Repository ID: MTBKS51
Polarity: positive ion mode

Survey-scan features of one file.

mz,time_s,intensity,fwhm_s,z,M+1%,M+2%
442.094,339,5.5e1,3,-,-,-
130.012,341,7.3e1,48,-,-,-
111.988,341,4.3e1,20,-,-,-
665.278,344,1.0e2,5,1,42,13
603.280,344,6.3e1,4,1,32,-
646.103,344,4.4e1,4,-,-,-
207.161,344,4.4e1,4,-,-,-
207.070,345,7.4e1,5,1,16,-
592.176,345,7.2e1,5,-,-,-
351.117,345,4.8e1,4,-,-,-
809.326,345,1.0e2,4,1,52,-
457.208,346,6.7e1,6,-,-,-
102.017,347,5.6e1,21,-,-,-
309.231,347,4.7e1,5,-,-,-
439.197,350,3.7e1,5,1,41,-
154.994,351,6.5e1,18,-,-,-
182.980,351,4.5e1,4,-,-,-
451.082,354,9.5e1,5,-,-,-
398.169,354,7.5e1,5,-,-,-
236.120,354,1.5e2,5,-,-,-
414.164,354,6.2e1,5,-,-,-
252.117,355,6.8e1,3,-,-,-
202.131,355,5.3e1,5,-,-,-
532.039,355,5.0e1,3,-,-,-
635.273,357,1.7e2,4,1,37,-
182.976,357,4.8e1,3,-,-,-
355.120,361,4.1e1,4,-,-,-
325.114,362,6.8e1,7,-,-,-
111.987,364,3.8e1,4,-,-,-
156.973,364,3.7e1,10,-,-,-
102.017,366,5.6e1,15,-,-,-
543.211,368,6.6e1,6,-,-,-
159.971,370,3.6e1,16,-,-,-
102.020,371,5.5e1,12,-,-,-
535.182,371,3.7e1,5,-,-,-
575.179,371,6.5e1,14,-,-,-
154.993,374,5.8e1,30,-,-,-
186.964,379,9.6e1,7,-,-,-
677.290,379,3.6e1,4,-,-,-
182.979,380,4.5e1,10,-,-,-
111.989,380,4.4e1,8,-,-,-
525.200,381,1.3e2,5,-,-,-
596.120,381,6.9e1,8,-,-,-
191.149,381,5.8e1,6,-,-,-
342.269,383,4.0e1,5,-,-,-
102.018,386,5.1e1,7,-,-,-
102.016,391,4.9e1,25,-,-,-
130.971,392,1.4e2,298,-,-,-
158.008,392,1.3e2,442,-,-,-
159.970,392,3.7e1,22,-,-,-
111.987,393,5.4e1,10,-,-,-
184.986,399,3.6e1,3,-,-,-
154.996,399,6.0e1,19,-,-,-
647.271,401,4.9e1,8,-,-,-
128.956,405,9.2e1,94,-,-,-
182.981,409,4.6e1,3,-,-,-
186.963,409,1.2e2,69,-,-,-
111.987,413,5.4e1,51,-,-,-
154.995,413,5.9e1,9,-,-,-
154.992,419,6.2e1,7,-,-,-
128.957,421,1.0e2,5,-,-,-
102.018,432,5.3e1,38,-,-,-
159.973,432,3.6e1,11,-,-,-
171.999,433,3.6e1,48,-,-,-
226.187,438,6.6e1,8,-,-,-
159.970,443,3.7e1,7,-,-,-
186.963,445,1.2e2,52,1,10,-
169.985,445,3.7e1,8,-,-,-
128.956,447,1.1e2,56,-,-,-
154.996,447,6.2e1,18,-,-,-
159.971,452,4.2e1,21,-,-,-
182.984,452,5.4e1,8,-,-,-
111.989,453,4.4e1,19,-,-,-
154.996,459,6.5e1,11,-,-,-
169.983,460,4.1e1,11,-,-,-
154.993,462,5.5e1,5,-,-,-
169.987,465,3.8e1,14,-,-,-
102.017,466,5.0e1,9,-,-,-
154.998,467,5.6e1,5,-,-,-
159.973,468,4.2e1,12,-,-,-
154.992,477,5.3e1,10,-,-,-
182.980,477,5.3e1,7,-,-,-
518.110,479,4.8e1,9,1,51,-
482.225,479,7.9e1,7,-,-,-
317.058,480,4.2e1,7,-,-,-
102.020,482,4.3e1,8,-,-,-
482.234,487,3.9e1,4,-,-,-
154.994,489,6.8e1,21,-,-,-
228.203,493,9.6e1,18,-,-,-
141.965,493,8.6e1,47,-,-,-
186.963,494,1.2e2,31,-,-,-
111.988,494,5.9e1,33,-,-,-
102.016,494,4.7e1,30,-,-,-
169.984,494,3.9e1,40,-,-,-
159.970,495,3.8e1,9,-,-,-
228.200,498,8.6e1,5,-,-,-
159.973,499,3.7e1,4,-,-,-
186.963,505,1.2e2,33,-,-,-
111.987,507,4.7e1,60,-,-,-
102.019,508,4.8e1,8,-,-,-
171.998,508,4.4e1,18,-,-,-
154.994,508,6.2e1,19,-,-,-
186.962,516,1.2e2,5,-,-,-
128.956,516,1.0e2,162,-,-,-
102.017,518,4.2e1,10,-,-,-
182.989,521,4.2e1,10,-,-,-
141.965,525,8.9e1,12,-,-,-
186.962,530,1.3e2,16,-,-,-
130.013,532,8.2e1,328,-,-,-
182.984,532,4.4e1,6,-,-,-
171.999,533,3.7e1,9,-,-,-
790.376,536,1.7e2,5,1,43,16
121.069,536,1.3e2,12,-,-,-
486.098,536,9.8e1,9,1,52,-
409.164,536,8.1e1,11,1,27,-
154.995,536,5.5e1,11,-,-,-
455.214,536,4.3e1,8,-,-,-
474.252,537,1.5e2,15,1,31,-
267.128,537,1.4e2,11,1,17,-
466.228,537,1.2e2,3,1,32,-
487.109,537,6.4e1,8,1,17,40
369.175,537,5.6e1,13,-,-,-
488.261,537,6.2e1,8,-,-,-
432.238,538,9.8e1,12,-,-,-
425.140,538,6.3e1,8,-,-,-
169.987,542,4.2e1,9,-,-,-
425.138,543,4.9e1,9,-,-,-
182.981,545,5.5e1,4,-,-,-
102.017,546,4.2e1,52,-,-,-
475.258,546,3.7e1,5,-,-,-
186.964,547,1.1e2,23,-,-,-
419.227,547,7.2e1,4,-,-,-
267.130,548,6.4e1,10,-,-,-
432.242,549,7.1e1,18,-,-,-
409.162,549,5.5e1,14,-,-,-
169.984,550,3.7e1,15,-,-,-
139.994,555,4.1e1,11,-,-,-
288.294,556,4.2e1,12,-,-,-
404.215,557,6.6e1,9,1,37,-
267.127,557,5.0e1,7,-,-,-
242.290,559,1.0e2,22,-,-,-
419.227,561,5.5e1,4,-,-,-
159.973,561,3.7e1,11,-,-,-
121.069,561,4.7e1,8,-,-,-
102.020,573,3.6e1,10,-,-,-
154.995,578,5.2e1,21,-,-,-
139.991,578,4.3e1,22,-,-,-
242.291,580,7.1e1,5,-,-,-
186.963,580,1.1e2,38,-,-,-
154.992,583,5.6e1,4,-,-,-
141.965,586,8.2e1,57,-,-,-
186.961,588,1.1e2,11,-,-,-
242.288,588,6.9e1,5,1,18,-
242.292,590,6.5e1,6,-,-,-
154.998,592,4.8e1,3,-,-,-
102.016,592,4.0e1,11,-,-,-
154.995,595,5.4e1,22,-,-,-
184.989,600,4.0e1,4,-,-,-
337.243,602,4.3e1,23,-,-,-
346.300,603,1.2e2,28,-,-,-
182.977,603,5.0e1,5,-,-,-
337.236,603,4.5e1,10,-,-,-
297.246,603,4.6e1,6,-,-,-
135.121,605,6.5e1,15,-,-,-
186.963,606,1.0e2,13,1,10,-
191.185,608,6.7e1,19,-,-,-
346.303,609,7.8e1,7,-,-,-
182.978,609,5.7e1,9,-,-,-
151.101,609,5.3e1,19,-,-,-
390.325,610,1.6e2,27,-,-,-
376.310,610,1.1e2,26,1,26,-
381.266,610,8.6e1,17,1,31,-
341.272,612,5.7e1,18,-,-,-
420.336,612,5.0e1,15,1,29,-
186.962,614,9.6e1,3,-,-,-
391.325,617,5.0e1,19,-,-,-
139.993,619,4.2e1,56,-,-,-
128.954,619,5.8e1,4,-,-,-
154.993,619,5.7e1,8,-,-,-
191.185,620,4.8e1,17,-,-,-
135.122,623,5.1e1,16,-,-,-
381.269,625,4.9e1,2,-,-,-
346.303,627,7.8e1,3,1,24,-
141.965,627,8.6e1,38,-,-,-
381.263,627,5.2e1,7,-,-,-
154.996,627,4.4e1,3,-,-,-
354.292,631,4.6e1,8,-,-,-
184.990,632,4.9e1,8,-,-,-
169.984,633,3.7e1,5,-,-,-
182.983,634,5.3e1,6,-,-,-
381.270,634,4.6e1,8,-,-,-
354.286,635,4.3e1,4,-,-,-
154.995,636,4.5e1,15,-,-,-
128.956,639,6.4e1,40,-,-,-
184.992,639,4.3e1,7,-,-,-
186.964,643,9.6e1,28,-,-,-
184.989,644,4.5e1,9,-,-,-
141.965,649,7.0e1,3,-,-,-
130.971,650,6.9e1,45,-,-,-
182.982,655,5.1e1,8,-,-,-
